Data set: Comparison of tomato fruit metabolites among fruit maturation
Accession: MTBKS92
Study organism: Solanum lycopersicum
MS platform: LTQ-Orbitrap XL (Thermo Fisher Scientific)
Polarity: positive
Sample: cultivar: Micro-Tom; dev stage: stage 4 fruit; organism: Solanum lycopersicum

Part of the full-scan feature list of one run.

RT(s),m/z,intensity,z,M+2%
113,378.139,4.8e4,-,-
113,115.040,4.3e4,-,-
113,198.795,4.2e4,-,-
115,277.097,4.2e4,-,-
116,330.003,4.1e4,-,-
116,234.097,3.5e4,-,-
118,294.118,1.4e5,1,-
118,299.074,1.3e5,-,-
118,301.050,7.6e4,-,-
118,178.536,4.9e4,-,-
118,361.044,4.5e4,-,-
118,282.155,4.4e4,-,-
118,380.155,4.1e4,-,-
118,346.113,4.1e4,-,-
118,186.522,3.7e4,-,-
118,377.016,3.4e4,-,-
120,364.197,1.7e5,1,-
122,325.113,2.4e5,-,-
122,206.102,1.1e5,-,-
122,174.076,4.4e4,-,-
122,379.160,3.9e4,-,-
122,473.106,3.4e4,-,-
123,348.129,1.7e5,1,-
123,184.060,1.5e5,-,-
123,280.995,5.4e4,-,-
123,354.122,5.1e4,-,-
123,464.158,4.6e4,-,-
125,199.097,7.4e4,-,-
127,217.107,5.4e4,-,-
127,181.086,3.3e4,-,-
129,207.050,2.7e5,-,-
129,180.087,2.7e5,-,-
129,140.034,3.6e4,-,-
133,198.097,2.8e5,-,-
135,314.144,1.1e5,1,-
135,225.079,5.1e4,-,-
135,380.149,4.0e4,-,-
137,245.006,4.4e4,-,-
137,259.129,3.6e4,-,-
137,107.049,3.6e4,-,-
